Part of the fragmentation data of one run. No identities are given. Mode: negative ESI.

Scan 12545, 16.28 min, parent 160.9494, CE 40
mz  intensity
60.9930  1000
72.9697  566
116.9596  131
121.0292  41

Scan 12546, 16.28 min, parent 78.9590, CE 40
mz  intensity
78.9590  1000
62.9641  5

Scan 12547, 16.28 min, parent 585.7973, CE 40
mz  intensity
304.2509  1000
165.5192  296
548.9461  293
135.4046  288
50.8193  263
52.5760  250
89.5851  248
107.1758  244
53.2556  235

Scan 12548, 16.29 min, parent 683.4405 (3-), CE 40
mz  intensity
683.4417  1000
188.9395  188
718.7653  171
824.7286  166
400.8685  155
612.7997  114
771.7460  98
294.9041  97
506.8337  71
665.7873  69

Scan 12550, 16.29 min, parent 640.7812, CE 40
mz  intensity
226.0969  1000
188.9396  860
304.2762  562
294.9037  510
304.2384  423
529.7358  333
400.8706  327
612.8017  320
369.3813  268
298.2716  253

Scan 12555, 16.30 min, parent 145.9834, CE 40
mz  intensity
99.3448  1000
64.7756  906
87.8539  885
72.4739  793

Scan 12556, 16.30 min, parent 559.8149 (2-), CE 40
mz  intensity
400.8681  1000
188.9396  792
559.8146  764
294.9036  678
506.8347  313
226.2852  112
612.7937  105
312.9167  85
304.2524  82
206.9510  68

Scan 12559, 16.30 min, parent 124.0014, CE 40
mz  intensity
56.9956  1000
68.7628  692
60.9883  605
62.8000  603
84.4695  593
62.8573  592

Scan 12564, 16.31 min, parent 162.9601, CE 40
mz  intensity
56.9956  1000
122.9675  946
162.9601  170
140.9782  93

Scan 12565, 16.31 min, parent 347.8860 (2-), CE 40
mz  intensity
188.9395  1000
294.9038  586
400.8682  403
56.9954  132
304.2515  80
347.8864  78
59.9850  44
162.9603  44
312.9139  43

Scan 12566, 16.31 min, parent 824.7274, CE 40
mz  intensity
400.8672  1000
294.9029  971
824.7255  590
304.2614  531
188.9402  477
312.9172  206
74.0099  191
506.8337  182
628.8322  178
78.1040  162

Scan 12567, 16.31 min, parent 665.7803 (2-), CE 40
mz  intensity
665.7803  1000
400.8689  441
188.9395  239
294.9035  186
506.8329  131
612.7982  129
718.7615  46
304.2537  43
559.8146  37
312.9166  34

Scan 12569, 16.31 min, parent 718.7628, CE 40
mz  intensity
188.9390  1000
294.9033  945
400.8691  714
718.7602  571
227.0411  555
304.2644  367
59.9853  227
56.9954  218
59.9962  188
154.1097  187

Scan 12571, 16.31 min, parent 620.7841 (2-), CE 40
mz  intensity
620.7841  1000
400.8678  582
188.9389  475
294.9047  315
226.0986  259
304.2583  218
506.8359  197
612.8001  99
416.8503  97
1070.7294  82

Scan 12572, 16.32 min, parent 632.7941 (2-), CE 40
mz  intensity
612.7971  1000
400.8686  929
188.9395  626
294.9038  495
506.8347  267
632.7993  131
205.7130  60
137.8940  60

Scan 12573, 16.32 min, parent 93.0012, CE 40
mz  intensity
74.9907  1000
65.0396  975
76.9877  634
73.0114  425
93.0012  334

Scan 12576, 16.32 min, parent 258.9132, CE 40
mz  intensity
76.9798  1000
258.9134  971
78.9590  80

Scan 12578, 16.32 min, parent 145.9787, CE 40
mz  intensity
56.9954  1000
108.8071  711
71.5943  693
56.2629  674
52.2158  672

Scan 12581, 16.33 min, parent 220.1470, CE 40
mz  intensity
220.1470  1000
205.1234  264
56.9956  69
148.0528  68
78.9590  52
72.9697  24
59.9851  17
80.9632  14

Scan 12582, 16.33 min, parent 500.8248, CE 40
mz  intensity
226.2422  1000
188.9404  877
304.2729  781
400.8702  740
76.9795  552
431.7754  364
323.3133  362
486.1845  317
154.9358  304
387.2032  302

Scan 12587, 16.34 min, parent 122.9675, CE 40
mz  intensity
56.9956  1000
59.9850  372
73.7234  280
117.3364  276
80.1183  247
60.8258  241
57.0658  229

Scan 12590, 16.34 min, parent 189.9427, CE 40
mz  intensity
189.9429  1000
56.9956  812
60.9886  112
59.9851  100

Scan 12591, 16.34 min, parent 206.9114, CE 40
mz  intensity
188.9394  1000
56.9956  646
162.9602  287
206.9121  185
122.9675  153
59.9851  111
137.0250  42

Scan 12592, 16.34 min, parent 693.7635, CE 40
mz  intensity
188.9386  1000
63.0911  620
398.1594  536
56.9356  502

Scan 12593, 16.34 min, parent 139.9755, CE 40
mz  intensity
61.3742  1000
121.0139  970
55.4657  951
101.6563  867
104.1031  848
108.5006  841

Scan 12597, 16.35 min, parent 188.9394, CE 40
mz  intensity
188.9395  1000
56.9956  748
59.9851  178
82.9751  65
162.9607  33

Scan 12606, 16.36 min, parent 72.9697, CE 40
mz  intensity
72.9698  1000
58.7402  614
58.5499  602

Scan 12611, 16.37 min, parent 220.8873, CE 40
mz  intensity
220.8875  1000
56.9956  616
72.9697  243
59.9851  231
93.0345  68
137.0247  57
206.1267  43
78.9589  28
80.9631  26

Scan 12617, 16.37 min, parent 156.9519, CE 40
mz  intensity
78.9590  1000

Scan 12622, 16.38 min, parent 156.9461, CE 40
mz  intensity
78.9590  1000
156.9461  838

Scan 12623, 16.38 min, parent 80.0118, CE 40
mz  intensity
50.8902  1000
52.2414  960
52.2503  950
61.3694  920

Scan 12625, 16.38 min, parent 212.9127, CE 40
mz  intensity
78.9590  1000
212.9128  214

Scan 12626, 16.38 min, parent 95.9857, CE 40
mz  intensity
77.9696  1000

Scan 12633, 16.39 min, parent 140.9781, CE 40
mz  intensity
56.9956  1000
107.9265  692
100.9327  662
60.0783  628

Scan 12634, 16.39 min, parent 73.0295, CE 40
mz  intensity
73.0295  1000
63.2315  15

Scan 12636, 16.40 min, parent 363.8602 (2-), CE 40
mz  intensity
188.9394  1000
310.8790  398
204.9139  307
294.9043  275
56.9957  216
416.8464  180
400.8662  125
326.8493  112
411.9933  91
206.9496  89

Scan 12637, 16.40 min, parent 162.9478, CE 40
mz  intensity
56.9956  1000
122.9675  956
140.9781  118
60.9930  41

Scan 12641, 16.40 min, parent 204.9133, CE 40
mz  intensity
204.9134  1000
56.9956  673
59.9851  203
72.9697  67
82.9750  33

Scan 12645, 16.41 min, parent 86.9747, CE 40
mz  intensity
78.9590  1000

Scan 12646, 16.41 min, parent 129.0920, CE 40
mz  intensity
129.0924  1000
102.7510  104
68.1188  102
95.7256  91
50.4825  82

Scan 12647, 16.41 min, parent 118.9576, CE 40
mz  intensity
101.9240  1000
102.9230  694
60.9929  564

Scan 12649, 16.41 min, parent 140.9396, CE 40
mz  intensity
56.9954  1000
102.4106  680
68.7745  578
74.9937  570
64.8561  563
66.7168  536
75.7735  528
101.0054  526
55.5508  508
50.7326  501

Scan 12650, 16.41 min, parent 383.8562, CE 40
mz  intensity
188.9397  1000
204.9138  359
294.9030  248
310.8781  248
287.3398  180
56.9956  179
272.9309  162
126.1675  159
180.1532  155
258.2654  153

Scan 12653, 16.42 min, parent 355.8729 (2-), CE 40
mz  intensity
188.9394  1000
294.9041  435
400.8708  217
310.8772  208
56.9955  181
416.8416  178
204.9131  145
206.9511  92
683.5462  85
81.9093  70

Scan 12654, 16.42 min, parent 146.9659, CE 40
mz  intensity
61.9883  1000
67.3716  497
61.8778  473
89.7545  469

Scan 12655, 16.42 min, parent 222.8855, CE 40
mz  intensity
222.8858  1000
56.9956  890
204.9135  373
59.9851  250
72.9698  172
74.9679  120
156.9426  117
149.0099  40
60.9927  39

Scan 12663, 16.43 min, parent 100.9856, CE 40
mz  intensity
56.9956  1000
60.9931  419
65.9246  288

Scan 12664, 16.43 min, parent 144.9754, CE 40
mz  intensity
56.9957  1000
111.0512  936
126.0058  921
59.0642  875
138.1575  875
95.0832  857
74.0208  849
59.8900  801
51.0010  800
139.0370  792

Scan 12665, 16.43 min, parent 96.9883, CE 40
mz  intensity
56.9956  1000
78.9591  728
78.9669  701

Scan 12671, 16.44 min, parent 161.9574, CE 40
mz  intensity
60.9929  1000
61.9963  926
72.9696  902
61.9883  834
83.0014  402
56.9956  284
58.0635  93

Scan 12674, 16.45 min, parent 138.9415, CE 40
mz  intensity
56.9957  1000
84.2044  434
75.8487  420
131.0991  406
79.2311  405
54.2944  397
106.7078  370
54.9694  366

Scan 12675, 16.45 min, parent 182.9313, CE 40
mz  intensity
138.9415  1000
60.9930  540
56.9956  302
156.9521  118
182.9313  88
59.9851  62

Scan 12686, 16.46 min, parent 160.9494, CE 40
mz  intensity
60.9930  1000
72.9697  555
116.9597  129

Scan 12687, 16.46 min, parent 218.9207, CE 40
mz  intensity
78.9590  1000
76.9796  75

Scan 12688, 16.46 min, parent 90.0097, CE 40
mz  intensity
90.0098  1000
61.0139  7

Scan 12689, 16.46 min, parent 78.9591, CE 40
mz  intensity
78.9590  1000
78.9188  19

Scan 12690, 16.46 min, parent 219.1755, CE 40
mz  intensity
56.9956  1000
72.9697  381
205.1236  376
59.9851  354
148.0531  92

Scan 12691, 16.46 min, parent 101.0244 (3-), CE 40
mz  intensity
56.9956  1000
60.9930  514
153.3356  142
50.1045  128
172.8564  127
194.6306  124
142.6819  119
77.0784  115

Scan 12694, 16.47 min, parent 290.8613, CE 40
mz  intensity
76.9798  1000
290.8613  472
78.9589  124

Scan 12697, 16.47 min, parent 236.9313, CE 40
mz  intensity
72.9697  1000
78.9590  809
59.9851  220
236.9324  120
60.9930  99
130.9388  56

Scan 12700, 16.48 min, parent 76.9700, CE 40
mz  intensity
76.9701  1000
59.9673  23
59.9852  17
61.9639  12
62.9371  9

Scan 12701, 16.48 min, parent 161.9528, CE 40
mz  intensity
72.9698  1000
60.9930  930
61.9883  820
61.9964  763
56.9955  312
83.0013  270
115.9201  100
116.9599  84
80.0115  70

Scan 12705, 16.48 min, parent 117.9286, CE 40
mz  intensity
117.9287  1000
100.9259  248
57.7417  43
103.9341  38

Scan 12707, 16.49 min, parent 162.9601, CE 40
mz  intensity
56.9956  1000
122.9676  771
60.9930  625
74.9678  294
61.9883  202
140.9780  170
162.9603  148
62.9973  75
118.9579  51

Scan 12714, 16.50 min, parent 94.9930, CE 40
mz  intensity
76.9700  1000
78.9591  87
94.9918  59

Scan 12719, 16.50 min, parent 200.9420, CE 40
mz  intensity
138.9415  1000
60.9930  931
56.9955  417
156.9480  252
182.9310  216
156.9140  139
130.9263  80
78.9592  76
89.9258  50
94.9926  45

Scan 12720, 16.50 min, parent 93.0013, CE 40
mz  intensity
74.9908  1000
65.0396  822
76.9877  527
73.0115  425
93.0017  275

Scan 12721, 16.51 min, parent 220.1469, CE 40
mz  intensity
220.1471  1000
56.9956  756
205.1235  297
72.9697  296
59.9851  260
148.0530  74
60.9930  37

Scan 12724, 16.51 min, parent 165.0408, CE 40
mz  intensity
149.0095  1000
121.0293  188
165.0413  182
74.9907  94
91.0224  45

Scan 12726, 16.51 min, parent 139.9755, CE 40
mz  intensity
62.6932  1000
50.2808  833
72.2172  791
79.2895  781
80.2193  769

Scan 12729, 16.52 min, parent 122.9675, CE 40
mz  intensity
56.9956  1000
59.9854  338
78.9591  338

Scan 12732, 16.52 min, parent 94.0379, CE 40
mz  intensity
94.0379  1000
76.9700  134
66.0348  81
66.0430  28
75.9901  25

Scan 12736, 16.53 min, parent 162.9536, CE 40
mz  intensity
60.9930  1000
74.9678  476
56.9956  404
61.9882  396
122.9676  333
118.9575  140
72.9698  93
140.9785  63
62.9972  61

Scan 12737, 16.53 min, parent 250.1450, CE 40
mz  intensity
78.9590  1000
250.1452  981
76.9798  195
178.0513  91
231.8741  41
216.8509  41

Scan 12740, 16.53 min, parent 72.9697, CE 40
mz  intensity
72.9697  1000
57.8043  943
52.1410  793
70.0463  780

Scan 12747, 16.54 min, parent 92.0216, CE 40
mz  intensity
75.9902  1000
74.9906  188
75.9944  149
92.0214  113
60.9666  89
59.9671  72

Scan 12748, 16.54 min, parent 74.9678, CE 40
mz  intensity
59.9671  1000
73.0296  41

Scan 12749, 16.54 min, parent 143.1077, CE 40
mz  intensity
127.4102  1000
58.2183  799

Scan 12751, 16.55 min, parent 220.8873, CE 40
mz  intensity
220.8874  1000
56.9956  615
59.9851  234
72.9697  226
60.9929  25

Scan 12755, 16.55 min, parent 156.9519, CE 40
mz  intensity
78.9590  1000

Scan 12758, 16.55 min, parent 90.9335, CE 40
mz  intensity
74.9908  1000
90.9335  74
59.9671  74

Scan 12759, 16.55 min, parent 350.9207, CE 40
mz  intensity
174.9566  1000
156.9462  785
76.9799  469
78.9592  347
306.8348  272
188.9400  120
342.3058  92
141.9050  81
196.1729  80
98.9553  79

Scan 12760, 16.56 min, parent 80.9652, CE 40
mz  intensity
80.9653  1000
78.9591  258

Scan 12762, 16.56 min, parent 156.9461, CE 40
mz  intensity
78.9590  1000
156.9462  826

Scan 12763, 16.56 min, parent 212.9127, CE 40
mz  intensity
78.9591  1000
212.9128  226

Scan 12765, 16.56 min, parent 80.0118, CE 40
mz  intensity
54.5677  1000
78.2831  930

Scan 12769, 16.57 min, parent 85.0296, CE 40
mz  intensity
85.0293  1000
52.4010  468
76.5838  422
50.2065  404

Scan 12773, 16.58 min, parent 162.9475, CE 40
mz  intensity
60.9930  1000
74.9678  499
61.9882  436
118.9574  138
56.9956  98
72.9698  96
62.9973  66
122.9677  65

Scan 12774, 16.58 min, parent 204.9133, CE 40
mz  intensity
204.9135  1000
56.9956  750
59.9851  190
72.9697  64

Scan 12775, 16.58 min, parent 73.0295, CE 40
mz  intensity
73.0294  1000
51.5843  22

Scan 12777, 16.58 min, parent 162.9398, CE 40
mz  intensity
60.9929  1000
74.9678  544
61.9882  535
56.9955  115
118.9576  114
62.9972  80
72.9698  74
122.9675  63

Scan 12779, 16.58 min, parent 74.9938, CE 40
mz  intensity
59.9671  1000
74.9899  820
74.9943  340
73.0295  44

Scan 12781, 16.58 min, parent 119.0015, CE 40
mz  intensity
60.9931  1000
102.9236  585
101.9243  418
74.9679  319
78.9590  292

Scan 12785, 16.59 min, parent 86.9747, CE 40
mz  intensity
78.9590  1000

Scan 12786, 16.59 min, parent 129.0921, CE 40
mz  intensity
129.0922  1000
73.9658  112
55.9960  102
63.2750  102
61.7556  102
86.1432  100
71.6160  95
76.7286  93

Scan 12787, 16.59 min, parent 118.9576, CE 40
mz  intensity
60.9930  1000
102.9233  563
101.9244  364

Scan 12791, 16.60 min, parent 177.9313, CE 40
mz  intensity
163.0762  1000
101.9891  720
56.9107  714

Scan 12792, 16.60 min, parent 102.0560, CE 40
mz  intensity
73.0293  1000
73.1781  872
84.8328  810
54.3498  802
66.5918  777
54.5950  739

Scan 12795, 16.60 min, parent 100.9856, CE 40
mz  intensity
56.9955  1000
60.9929  641
73.8779  329
65.0513  326

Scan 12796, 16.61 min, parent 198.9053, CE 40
mz  intensity
60.9929  1000
154.9154  336
72.9695  65
198.9056  62
172.9260  56
78.9590  46

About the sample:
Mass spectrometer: Thermo Q Exactive HF-X Orbitrap
This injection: run type: pooled QC; method: negative ion data-dependent MS/MS; material: Blood (serum); chromatography: HILIC; SeQuant ZIC- pHILIC (150 x 2.1mm,5um)
Project: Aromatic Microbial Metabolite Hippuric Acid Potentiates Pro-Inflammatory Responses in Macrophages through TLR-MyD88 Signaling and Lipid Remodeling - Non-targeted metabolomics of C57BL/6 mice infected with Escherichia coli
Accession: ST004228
